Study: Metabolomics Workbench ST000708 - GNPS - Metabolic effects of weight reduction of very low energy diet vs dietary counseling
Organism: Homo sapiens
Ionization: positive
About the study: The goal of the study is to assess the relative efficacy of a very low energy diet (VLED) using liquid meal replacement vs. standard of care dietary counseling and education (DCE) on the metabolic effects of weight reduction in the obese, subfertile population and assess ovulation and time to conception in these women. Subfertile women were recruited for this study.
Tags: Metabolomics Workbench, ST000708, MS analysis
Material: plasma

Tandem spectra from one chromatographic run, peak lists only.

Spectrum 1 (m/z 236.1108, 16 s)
    58.0772;6
    98.9753;9
    113.0576;6
    152.0418;5
    158.0132;7
    159.0632;100
    180.1090;7
    217.9284;6
    219.1233;7
    236.1101;71

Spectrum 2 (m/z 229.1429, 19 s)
    55.0548;23
    95.9607;36
    127.0804;30
    127.9482;100
    128.0631;25
    129.0496;25
    132.9776;21
    168.9760;28
    187.1377;45
    211.1212;45

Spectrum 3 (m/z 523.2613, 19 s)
    155.0711;78
    173.0815;81
    217.1058;93
    345.1539;28
    389.1718;33
    433.2021;74
    450.7254;28
    477.2270;35
    496.7417;43
    523.2592;100

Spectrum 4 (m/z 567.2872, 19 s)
    155.0689;60
    173.0802;49
    217.1060;100
    261.1306;19
    389.1781;33
    433.2020;77
    477.2329;30
    549.7674;37
    558.7770;33
    567.2854;97

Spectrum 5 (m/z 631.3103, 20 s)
    155.0689;31
    173.0792;28
    217.1049;55
    261.1308;10
    389.1738;13
    433.2087;49
    477.2200;16
    605.2822;23
    622.7812;10
    631.3104;100

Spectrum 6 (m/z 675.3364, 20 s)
    155.0697;29
    173.0795;24
    217.1055;46
    389.1748;24
    433.2017;57
    477.2293;20
    649.3036;35
    657.8167;20
    666.8227;13
    675.3317;100

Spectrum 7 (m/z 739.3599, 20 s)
    155.0701;22
    173.0832;18
    217.1061;28
    389.1796;25
    433.2105;34
    561.2541;11
    649.3152;21
    650.2930;15
    693.3310;17
    739.3596;100

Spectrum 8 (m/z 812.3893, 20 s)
    155.0681;4
    173.0813;4
    217.1053;7
    389.1785;5
    433.2030;16
    561.2529;7
    649.3036;11
    777.3479;17
    795.3607;5
    812.3820;100

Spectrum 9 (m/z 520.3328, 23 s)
    89.0606;5
    133.0848;9
    177.1115;6
    221.1365;2
    415.2556;2
    459.2750;2
    503.3011;50
    520.3295;100

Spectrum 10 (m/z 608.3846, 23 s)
    89.0606;2
    133.0849;5
    177.1106;3
    221.1397;1
    353.2159;1
    591.3522;33
    608.3805;100

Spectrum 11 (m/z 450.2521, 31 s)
    155.0699;18
    173.0809;5
    217.1071;5
    389.1787;7
    433.2044;100

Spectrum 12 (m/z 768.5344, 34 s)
    376.2583;100
    393.2850;55
    751.5071;10
    768.5336;20

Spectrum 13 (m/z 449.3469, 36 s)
    74.0973;10
    293.1822;1
    376.2552;23
    432.2006;4
    432.2309;2
    449.3438;100

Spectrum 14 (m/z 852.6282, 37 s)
    102.1276;5
    437.1909;12
    438.1929;12
    476.3711;7
    477.3773;100
    852.6387;12

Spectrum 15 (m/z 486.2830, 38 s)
    83.0851;1
    100.1119;17
    105.0659;1
    387.1830;11
    451.2643;3
    486.2847;100

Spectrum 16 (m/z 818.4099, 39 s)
    119.0853;9
    281.1416;9
    387.1790;24
    387.2020;13
    404.1838;3
    404.2069;6
    415.2090;100
    432.2340;52
    818.4109;52

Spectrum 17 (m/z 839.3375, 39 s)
    425.1373;18
    453.1674;100
    463.3643;43
    464.3657;47
    839.3251;9
    839.3481;8

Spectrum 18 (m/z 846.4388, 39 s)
    119.0851;12
    135.0827;4
    281.1382;6
    415.2076;100
    432.2338;60
    846.4362;33

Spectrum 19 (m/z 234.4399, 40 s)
    69.0708;9
    83.0518;8
    86.0975;46
    113.9506;12
    155.0697;27
    173.0786;27
    178.1203;6
    199.0934;12
    217.1066;100
    217.1579;7

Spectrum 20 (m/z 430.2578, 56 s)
    88.1144;100
    115.0786;4
    133.0621;6
    157.0368;3
    247.9000;6
    247.9244;6
    430.2584;90

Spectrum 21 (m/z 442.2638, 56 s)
    100.1145;31
    113.1329;3
    180.9808;5
    180.9922;5
    182.9695;9
    200.9850;12
    259.9711;12
    425.2213;11
    425.2896;3
    442.2581;100

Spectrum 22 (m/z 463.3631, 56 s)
    59.0619;6
    88.1123;17
    341.0134;9
    342.0199;7
    343.0022;2
    421.2114;3
    430.0916;10
    446.1219;14
    446.2380;5
    463.3645;100

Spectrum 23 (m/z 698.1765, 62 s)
    521.1356;11
    594.1594;19
    638.1559;100
    698.1772;50

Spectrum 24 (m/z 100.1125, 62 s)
    53.0427;6
    55.0575;100
    58.0667;10
    83.0869;86
    100.1133;100

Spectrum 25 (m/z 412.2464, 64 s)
    59.0557;4
    83.0901;18
    100.1130;100
    291.9654;5
    367.9910;10
    412.2458;59

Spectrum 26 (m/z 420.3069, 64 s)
    149.0204;4
    150.0313;7
    361.2316;100
    361.2576;13
    361.2787;5
    362.2546;6
    402.3500;6
    420.3063;93

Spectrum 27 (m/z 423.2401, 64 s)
    81.0692;5
    84.0967;10
    85.0316;22
    196.9183;29
    214.9865;100
    216.9843;8
    360.9730;30
    362.9668;20

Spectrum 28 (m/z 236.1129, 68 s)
    74.9320;15
    86.0947;16
    86.1013;12
    113.0610;19
    159.0653;100
    159.0802;17
    176.0142;35
    176.1050;12
    180.1096;12
    194.1239;24

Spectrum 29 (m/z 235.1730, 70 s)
    57.0726;5
    58.0679;1
    86.0974;12
    113.9531;1
    157.0160;2
    174.0815;1
    179.1052;18
    193.0771;2
    218.1034;1
    235.1708;100

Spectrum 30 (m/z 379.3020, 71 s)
    100.1150;12
    154.9370;7
    196.9533;8
    214.9524;100
    256.9619;11
    257.0033;19
    258.9345;11
    258.9619;31
    319.0007;14
    319.0335;8

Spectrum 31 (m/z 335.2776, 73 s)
    88.1136;12
    89.0628;6
    149.0284;100
    195.1180;17
    233.0592;19
    233.1487;29
    248.1571;40
    256.9562;61
    274.9370;42

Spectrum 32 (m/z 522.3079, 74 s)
    98.9733;3
    182.9981;9
    184.0735;10
    185.0760;4
    319.1949;58
    361.2037;3
    403.2027;3
    419.2589;4
    463.2383;37
    522.3073;100

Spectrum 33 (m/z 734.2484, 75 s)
    616.1733;100
    638.1453;3
    674.2117;34
    734.2431;11

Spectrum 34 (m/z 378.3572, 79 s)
    88.1141;98
    100.1125;17
    201.0476;8
    256.9641;73
    257.9643;100
    279.0885;10
    279.0988;12
    295.1834;9
    317.9788;8
    378.3552;86

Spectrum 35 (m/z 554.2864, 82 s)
    413.2668;100
    554.2828;78

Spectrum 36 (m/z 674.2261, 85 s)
    555.1655;5
    614.1785;100
    616.1736;44
    657.3159;3
    674.2218;14

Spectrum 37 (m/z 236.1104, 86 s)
    86.0931;3
    113.0602;18
    158.0149;24
    159.0658;100
    179.1128;13
    180.1154;26
    180.1419;6
    194.0941;12
    219.1219;7

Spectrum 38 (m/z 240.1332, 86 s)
    84.0841;13
    85.0410;59
    113.0426;5
    127.0862;67
    128.0582;7
    149.0201;8
    153.1019;8
    180.9733;13
    198.0948;22
    240.1343;100

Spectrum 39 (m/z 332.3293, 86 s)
    58.0680;3
    91.0567;12
    105.0500;2
    149.0581;1
    231.1229;1
    240.2665;18
    255.1258;3
    271.9403;2
    315.1422;3
    332.3334;100

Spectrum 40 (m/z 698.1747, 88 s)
    521.1278;5
    521.1465;4
    594.1423;3
    594.1631;13
    638.1564;100
    698.1777;41

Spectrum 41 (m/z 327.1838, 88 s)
    98.9826;34
    146.9187;5
    174.9883;26
    215.0206;8
    250.9921;6
    251.0007;15
    251.0509;6
    267.1645;100
    310.1807;6
    327.1859;10

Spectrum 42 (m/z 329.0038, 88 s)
    77.0246;7
    80.9745;7
    98.9842;99
    174.9903;48
    176.9987;7
    250.9879;18
    251.0168;9
    252.9947;62
    270.1510;12
    329.0042;100

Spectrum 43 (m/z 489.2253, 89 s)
    105.0711;52
    119.0467;3
    293.0955;5
    341.1385;44
    369.1544;9
    369.1755;6
    383.1426;10
    385.0984;9
    472.3347;23
    489.2196;100

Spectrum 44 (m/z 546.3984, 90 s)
    165.0923;4
    184.0724;2
    247.2100;7
    291.2286;7
    359.2163;3
    403.2336;8
    425.1395;2
    426.1543;14
    529.3730;40
    546.3973;100

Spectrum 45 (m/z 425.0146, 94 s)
    172.9753;20
    215.0316;100
    244.9149;35
    260.9877;28
    267.1504;20
    304.9098;22
    304.9700;26
    320.9121;18
    364.9959;47
    365.0296;19

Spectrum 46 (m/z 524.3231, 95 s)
    98.9768;4
    182.9946;9
    184.0731;5
    321.2092;35
    363.2086;2
    405.2218;2
    421.2679;2
    465.2502;39
    524.3249;100

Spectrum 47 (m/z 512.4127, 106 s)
    124.9984;6
    133.0870;9
    177.1134;5
    184.0726;100
    185.0754;49
    186.0752;40
    327.1991;19
    494.3612;9
    495.3849;36
    512.4111;83

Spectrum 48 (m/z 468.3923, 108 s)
    89.0604;7
    133.0851;8
    177.1104;4
    257.2482;2
    283.1753;22
    451.3594;51
    468.3864;100

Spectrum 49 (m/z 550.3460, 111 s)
    59.0632;3
    184.0733;52
    435.1819;11
    490.2675;4
    491.2308;5
    491.2612;7
    532.3245;4
    533.3958;6
    548.6165;4
    550.3459;100

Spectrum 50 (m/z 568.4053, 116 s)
    184.0728;11
    492.3437;7
    510.3537;100
    568.4073;11

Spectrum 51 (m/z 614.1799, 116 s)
    415.2583;3
    451.2180;8
    473.2633;15
    496.1725;3
    511.2245;2
    532.3318;31
    554.3235;3
    555.1707;13
    597.4590;3
    614.1802;100

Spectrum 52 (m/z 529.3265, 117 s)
    104.1081;8
    162.9480;1
    309.2086;2
    327.2878;5
    433.2033;2
    433.2697;1
    445.2045;4
    492.3459;15
    499.7890;5
    529.3254;100

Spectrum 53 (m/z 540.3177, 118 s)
    74.0489;4
    104.1072;21
    162.9415;10
    200.0572;5
    203.0035;4
    262.0819;6
    283.0472;14
    327.2052;9
    532.3343;29
    540.3188;100

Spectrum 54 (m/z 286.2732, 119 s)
    57.0737;2
    240.2678;2
    251.2002;12
    258.2804;53
    268.2633;16
    268.2825;5
    269.1357;2
    269.2097;6
    269.2503;4
    286.2736;100

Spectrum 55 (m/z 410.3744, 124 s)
    59.0632;33
    149.0209;2
    252.1663;1
    375.2439;1
    375.2569;2
    375.2783;2
    393.2647;2
    393.2785;1
    393.3151;7
    410.3716;100

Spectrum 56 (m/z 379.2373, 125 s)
    100.1125;8
    196.9428;8
    204.0797;18
    214.9524;43
    232.0747;100
    250.0859;96
    257.0009;12
    258.9488;10
    362.2087;16
    379.2376;40

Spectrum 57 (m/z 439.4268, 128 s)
    88.1130;58
    133.0838;13
    214.9556;19
    239.1464;21
    240.1547;25
    379.2296;17
    421.3474;19
    422.3387;13
    422.3608;40
    439.4226;100

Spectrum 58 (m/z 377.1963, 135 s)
    214.9573;4
    256.9642;79
    256.9883;7
    274.9729;2
    294.1775;4
    295.1910;19
    317.0222;8
    317.1843;7
    377.1936;100

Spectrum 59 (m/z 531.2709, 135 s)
    119.0851;55
    133.0632;8
    235.1721;2
    263.1297;14
    307.1068;5
    397.2025;22
    471.1518;9
    471.1772;9
    490.1815;10
    531.2653;100

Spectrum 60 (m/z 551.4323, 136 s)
    295.1923;100
    491.1225;3
    491.1444;3
    491.3024;14
    551.4313;53
